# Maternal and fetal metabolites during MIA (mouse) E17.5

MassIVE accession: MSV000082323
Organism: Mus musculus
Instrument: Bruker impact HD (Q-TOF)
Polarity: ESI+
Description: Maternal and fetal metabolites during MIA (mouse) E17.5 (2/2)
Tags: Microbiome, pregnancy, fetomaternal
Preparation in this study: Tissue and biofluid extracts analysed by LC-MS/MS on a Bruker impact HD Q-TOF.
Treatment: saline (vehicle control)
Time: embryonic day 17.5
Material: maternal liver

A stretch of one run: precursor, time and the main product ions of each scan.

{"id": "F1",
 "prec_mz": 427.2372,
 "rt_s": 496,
 "ions": [[119.0932, 10], [185.0486, 8], [203.0549, 9], [236.1143, 7], [297.1025, 7], [317.1765, 20], [327.1487, 7], [333.1514, 8], [335.1318, 8], [335.1881, 100], [336.1943, 23], [351.1821, 9], [352.0965, 8], [353.2021, 95], [357.1985, 7], [371.2070, 25], [375.1300, 12], [377.2382, 8], [385.2055, 9], [409.2361, 12], [425.2823, 10], [427.2381, 85]]}

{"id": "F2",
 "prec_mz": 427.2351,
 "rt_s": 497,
 "ions": [[86.0943, 11], [109.1003, 11], [216.9358, 12], [261.1168, 12], [279.0420, 14], [317.1825, 69], [333.0659, 11], [333.1433, 17], [334.0393, 15], [335.1893, 92], [336.1864, 26], [345.1687, 12], [350.9501, 14], [352.1830, 12], [353.1945, 59], [354.2041, 26], [367.1095, 15], [371.2044, 15], [375.6568, 14], [409.2446, 20], [418.2405, 11], [427.2392, 100]]}

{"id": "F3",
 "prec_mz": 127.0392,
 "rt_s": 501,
 "ions": [[81.0318, 7], [82.0524, 4], [84.9575, 18], [86.9584, 6], [101.9483, 7], [117.9793, 7], [118.9671, 7], [127.0369, 100]]}

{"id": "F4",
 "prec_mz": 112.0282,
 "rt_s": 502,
 "ions": [[79.0132, 25], [80.0122, 24], [84.0137, 16], [91.0021, 47], [93.0225, 36], [97.0139, 36], [98.0091, 95], [98.0815, 9], [99.0198, 29], [100.0130, 31], [106.0163, 24], [107.0104, 28], [108.0257, 31], [109.0165, 54], [110.0205, 29], [112.0292, 100]]}

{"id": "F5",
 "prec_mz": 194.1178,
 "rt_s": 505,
 "ions": [[116.9723, 8], [148.9959, 5], [177.0176, 10], [187.0180, 12], [190.9515, 9], [194.1198, 100]]}

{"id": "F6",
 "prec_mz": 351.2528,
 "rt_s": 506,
 "ions": [[149.0132, 8], [149.0978, 9], [191.0243, 9], [220.8922, 14], [223.0743, 8], [227.0504, 16], [233.0078, 10], [257.0073, 8], [261.0623, 9], [279.9655, 6], [291.1599, 5], [291.9016, 9], [292.8606, 7], [305.1342, 8], [308.8828, 5], [311.3271, 5], [313.9317, 7], [320.2664, 6], [331.1902, 9], [349.0966, 6], [349.2329, 38], [351.2512, 100]]}

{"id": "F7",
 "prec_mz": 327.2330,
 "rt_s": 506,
 "ions": [[92.0566, 18], [93.0694, 28], [117.0577, 12], [130.0719, 23], [159.1214, 19], [184.1135, 12], [185.1312, 32], [199.1544, 15], [200.1118, 12], [203.1044, 25], [204.0354, 12], [211.1459, 13], [216.1711, 15], [217.1369, 11], [257.1543, 24], [275.1936, 11], [278.0722, 23], [279.2324, 22], [282.9709, 12], [290.1618, 11], [301.9927, 14], [327.2379, 100]]}

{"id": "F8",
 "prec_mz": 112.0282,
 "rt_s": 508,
 "ions": [[79.0201, 44], [81.0105, 37], [88.0050, 77], [89.0016, 38], [90.9520, 50], [93.0184, 100], [97.0106, 31], [97.0288, 58], [98.0076, 32], [106.0136, 87], [107.0167, 51], [109.0225, 27], [112.0280, 24]]}

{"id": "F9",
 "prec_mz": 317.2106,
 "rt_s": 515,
 "ions": [[81.0719, 7], [97.0637, 5], [107.0842, 5], [151.0928, 6], [158.9330, 5], [166.8633, 5], [175.1146, 5], [179.0418, 6], [188.0632, 5], [209.0944, 6], [228.0039, 5], [238.0891, 5], [239.0480, 5], [242.9496, 5], [250.9809, 5], [263.2244, 5], [264.9948, 6], [272.1857, 5], [310.9560, 5], [314.2580, 7], [315.3395, 5], [317.2119, 100]]}

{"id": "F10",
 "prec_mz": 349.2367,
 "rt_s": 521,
 "ions": [[105.0662, 7], [136.0547, 5], [149.9364, 5], [159.1172, 7], [169.0199, 6], [176.9522, 5], [195.0079, 6], [202.9676, 4], [203.0848, 4], [219.1731, 5], [225.2625, 10], [231.0628, 8], [254.9590, 7], [265.9490, 7], [271.0676, 5], [288.9514, 6], [289.0214, 5], [297.2898, 9], [329.3001, 8], [337.1947, 5], [347.1506, 6], [349.2352, 100]]}

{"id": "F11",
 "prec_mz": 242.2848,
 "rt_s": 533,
 "ions": [[85.0226, 44], [155.1421, 44], [163.9346, 32], [184.9530, 38], [202.0588, 40], [207.0813, 100]]}

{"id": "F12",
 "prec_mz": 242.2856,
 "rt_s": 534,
 "ions": [[127.1459, 9], [136.0826, 9], [156.9888, 5], [190.2141, 4], [191.1392, 5], [192.0250, 6], [195.0015, 7], [201.9963, 15], [213.0648, 6], [242.2863, 100]]}
